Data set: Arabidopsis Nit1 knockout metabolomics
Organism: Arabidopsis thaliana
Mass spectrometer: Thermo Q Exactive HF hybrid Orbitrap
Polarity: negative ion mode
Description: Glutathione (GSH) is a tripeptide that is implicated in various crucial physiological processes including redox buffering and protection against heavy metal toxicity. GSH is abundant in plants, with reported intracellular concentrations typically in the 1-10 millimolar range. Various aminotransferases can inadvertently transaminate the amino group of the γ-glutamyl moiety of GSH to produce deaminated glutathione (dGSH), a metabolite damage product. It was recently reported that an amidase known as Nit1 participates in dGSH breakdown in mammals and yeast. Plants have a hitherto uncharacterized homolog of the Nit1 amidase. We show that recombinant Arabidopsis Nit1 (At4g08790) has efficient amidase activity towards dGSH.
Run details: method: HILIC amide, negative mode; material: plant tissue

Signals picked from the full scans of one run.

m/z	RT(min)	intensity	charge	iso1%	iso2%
324.0211	2.20	4.2e5	-	-	-
163.8812	2.20	3.4e5	-	-	-
159.8859	2.21	2.0e6	-	-	-
188.9033	2.21	1.8e6	-	-	-
250.8918	2.21	1.2e6	-	-	-
359.0783	2.21	4.8e5	-	-	-
403.0854	2.21	4.7e5	-	-	-
420.1517	2.24	7.8e5	-	-	-
175.0240	2.24	7.7e5	-	-	-
461.0879	2.24	5.7e5	-	-	-
446.1672	2.25	3.9e5	-	-	-
156.0293	2.25	3.2e5	-	-	-
126.0185	2.26	3.6e5	-	-	-
175.0434	2.27	7.3e5	-	-	-
159.9182	2.27	3.3e5	-	-	-
313.0538	2.28	5.3e5	-	-	-
410.0843	2.28	4.0e5	-	-	-
164.9373	2.28	3.4e5	-	-	-
61.5802	2.29	8.3e5	-	-	-
62.3973	2.29	7.9e5	-	-	-
443.0963	2.30	2.0e6	-	-	-
448.1102	2.30	1.5e6	-	-	-
61.3971	2.30	1.1e6	-	-	-
396.1052	2.31	1.2e6	-	-	-
238.0396	2.31	4.7e5	-	-	-
283.0243	2.31	2.2e5	-	-	-
61.3980	2.33	8.7e5	-	-	-
61.5810	2.33	7.7e5	-	-	-
415.0817	2.33	2.6e6	-	-	-
388.0745	2.33	1.4e6	-	-	-
103.0204	2.33	8.5e5	-	-	-
431.0769	2.33	7.2e5	-	-	-
213.9162	2.33	7.1e5	-	-	-
350.0899	2.33	6.2e5	-	-	-
379.0975	2.33	5.6e5	-	-	-
103.0224	2.33	4.7e5	-	-	-
449.1136	2.33	2.5e5	-	-	-
349.0866	2.36	2.9e6	-	-	-
91.0024	2.36	9.8e5	-	-	-
61.7245	2.36	3.8e5	-	-	-
445.0928	2.37	1.0e6	-	-	-
406.0996	2.40	9.0e5	-	-	-
61.5821	2.40	2.4e5	-	-	-
416.0850	2.40	2.4e5	-	-	-
62.5845	2.42	1.1e6	-	-	-
444.0783	2.42	1.0e6	-	-	-
61.3998	2.42	1.1e6	-	-	-
61.7256	2.46	6.9e5	-	-	-
62.2498	2.46	6.3e5	-	-	-
103.9190	2.47	1.2e6	-	-	-
254.0154	2.47	1.1e6	-	-	-
265.9122	2.47	1.1e6	-	-	-
480.1362	2.47	1.1e6	-	-	-
182.0451	2.47	9.3e5	-	-	-
444.0787	2.47	9.2e5	-	-	-
116.9274	2.47	7.7e5	-	-	-
115.9196	2.47	6.2e5	-	-	-
242.8992	2.47	5.2e5	-	-	-
193.9101	2.47	4.6e5	-	-	-
432.1879	2.48	7.1e5	-	-	-
268.0611	2.49	5.4e5	-	-	-
61.9907	2.50	2.5e6	-	-	-
461.0878	2.53	1.5e6	-	-	-
61.5812	2.53	5.3e5	-	-	-
247.8924	2.53	5.2e5	-	-	-
346.0781	2.53	5.0e5	-	-	-
417.0976	2.53	2.5e5	-	-	-
164.9372	2.53	2.5e5	-	-	-
62.5839	2.54	1.1e6	-	-	-
62.3976	2.54	9.5e5	-	-	-
431.0770	2.56	1.8e6	-	-	-
353.1609	2.56	8.9e5	-	-	-
286.8970	2.56	6.4e5	-	-	-
162.9129	2.56	5.8e5	-	-	-
269.9067	2.59	3.6e6	-	-	-
195.0518	2.59	1.1e6	-	-	-
197.9058	2.59	5.5e5	-	-	-
432.0801	2.59	5.0e5	-	-	-
62.3876	2.59	2.7e5	-	-	-
62.5876	2.61	1.7e6	-	-	-
61.3951	2.61	1.7e6	-	-	-
241.9111	2.62	3.1e6	-	-	-
309.0402	2.62	1.0e6	-	-	-
303.8870	2.62	8.5e5	-	-	-
116.9273	2.62	8.2e5	-	-	-
420.1519	2.62	3.2e5	-	-	-
129.0182	2.62	2.8e5	-	-	-
442.0926	2.62	2.8e5	-	-	-
60.4745	2.62	2.5e5	-	-	-
269.9428	2.63	6.2e5	-	-	-
283.0243	2.63	5.9e5	-	-	-
62.5869	2.64	1.7e6	-	-	-
446.1671	2.64	9.2e5	-	-	-
387.0873	2.65	2.2e6	-	-	-
200.0196	2.65	1.4e6	-	-	-
242.8994	2.65	5.8e5	-	-	-
61.3965	2.68	1.3e6	-	-	-
164.9372	2.70	2.4e5	-	-	-
188.9033	2.72	8.9e5	-	-	-
254.0154	2.72	7.6e5	-	-	-
